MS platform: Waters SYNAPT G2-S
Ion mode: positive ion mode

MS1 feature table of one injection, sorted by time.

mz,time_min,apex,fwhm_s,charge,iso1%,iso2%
209.979,2.03,1.5e2,15,-,-,-
179.918,2.03,1.4e2,6,-,-,-
150.912,2.05,2.1e2,8,-,-,-
140.967,2.05,1.8e2,12,-,-,-
199.180,2.05,1.3e2,4,-,-,-
141.935,2.06,2.4e2,8,-,-,-
94.965,2.06,2.0e2,4,-,-,-
236.935,2.06,1.3e2,9,-,-,-
116.028,2.06,1.0e2,8,-,-,-
103.955,2.08,1.4e2,11,-,-,-
118.086,2.09,2.1e2,8,-,-,-
142.968,2.09,1.7e2,8,-,-,-
250.899,2.09,1.0e2,15,-,-,-
245.893,2.09,8.3e1,8,-,-,-
111.968,2.13,3.5e2,7,-,-,-
247.890,2.13,1.6e2,13,-,-,-
208.942,2.13,1.4e2,10,-,-,-
194.936,2.13,1.4e2,14,-,-,-
219.936,2.13,1.4e2,13,-,-,-
172.151,2.13,1.1e2,8,-,-,-
173.868,2.13,9.9e1,6,-,-,-
105.954,2.13,7.1e1,7,-,-,-
218.868,2.14,2.7e2,6,-,-,-
194.115,2.14,2.7e2,15,-,-,-
162.936,2.14,1.9e2,14,-,-,-
176.985,2.14,1.2e2,10,-,-,-
133.926,2.14,9.1e1,10,-,-,-
307.859,2.16,1.9e2,8,-,-,-
187.126,2.16,1.7e2,15,-,-,-
70.942,2.16,1.6e2,20,-,-,-
55.934,2.16,1.4e2,8,-,-,-
127.956,2.16,9.3e1,7,-,-,-
272.885,2.16,9.2e1,12,-,-,-
114.966,2.17,3.1e2,12,-,-,-
158.962,2.17,1.5e2,11,-,-,-
272.877,2.17,1.2e2,14,-,-,-
262.861,2.17,9.7e1,10,-,-,-
161.096,2.17,9.2e1,8,-,-,-
140.959,2.19,1.0e2,9,-,-,-
137.964,2.20,3.3e2,12,-,-,-
194.119,2.20,2.9e2,11,-,-,-
186.900,2.20,1.3e2,6,-,-,-
298.832,2.20,9.3e1,12,-,-,-
182.190,2.20,6.8e1,8,-,-,-
301.078,2.22,2.3e2,11,-,-,-
175.920,2.22,1.6e2,16,-,-,-
158.974,2.22,1.6e2,8,-,-,-
90.977,2.22,1.6e2,4,-,-,-
102.954,2.22,1.3e2,5,-,-,-
153.911,2.22,1.3e2,16,-,-,-
138.963,2.22,1.3e2,22,-,-,-
218.928,2.22,1.1e2,11,-,-,-
140.968,2.22,9.5e1,8,-,-,-
392.813,2.23,2.7e2,8,-,-,-
219.896,2.23,9.4e1,13,-,-,-
170.977,2.24,3.3e2,16,-,-,-
236.941,2.24,2.0e2,7,-,-,-
98.985,2.24,1.2e2,7,-,-,-
199.179,2.24,1.1e2,4,-,-,-
154.973,2.24,8.1e1,7,-,-,-
102.013,2.26,2.4e2,9,-,-,-
184.992,2.26,2.0e2,4,-,-,-
236.935,2.26,1.6e2,8,-,-,-
86.018,2.26,9.8e1,6,-,-,-
373.811,2.26,8.0e1,8,-,-,-
100.957,2.27,4.6e2,9,-,-,-
104.008,2.27,3.0e2,13,-,-,-
428.036,2.27,2.2e2,9,-,-,-
86.953,2.27,2.1e2,9,-,-,-
93.000,2.27,9.7e1,13,-,-,-
363.785,2.27,9.0e1,9,-,-,-
114.963,2.29,2.8e2,8,-,-,-
139.962,2.29,2.6e2,9,-,-,-
197.127,2.29,1.5e2,9,-,-,-
145.953,2.29,1.4e2,12,-,-,-
277.884,2.29,9.1e1,5,-,-,-
309.850,2.29,7.9e1,7,-,-,-
279.862,2.30,1.9e2,7,-,-,-
217.859,2.30,1.8e2,23,-,-,-
170.096,2.30,1.5e2,12,-,-,-
158.972,2.30,1.3e2,9,-,-,-
347.816,2.34,2.1e2,8,-,-,-
125.083,2.34,1.3e2,11,-,-,-
136.921,2.34,9.1e1,8,-,-,-
223.906,2.35,1.5e2,17,-,-,-
302.820,2.35,1.4e2,8,-,-,-
127.979,2.37,3.7e2,39,-,-,-
193.907,2.37,2.2e2,7,-,-,-
270.886,2.37,2.1e2,10,-,-,-
110.008,2.37,9.1e1,9,-,-,-
136.075,2.37,6.8e1,5,-,-,-
140.964,2.38,2.6e2,6,-,-,-
172.976,2.38,2.1e2,39,-,-,-
112.955,2.38,1.8e2,9,-,-,-
130.966,2.38,1.7e2,11,-,-,-
408.785,2.38,1.1e2,12,-,-,-
138.990,2.38,1.1e2,8,-,-,-
181.108,2.38,8.2e1,27,-,-,-
301.074,2.39,2.6e2,10,-,-,-
104.010,2.39,2.5e2,15,-,-,-
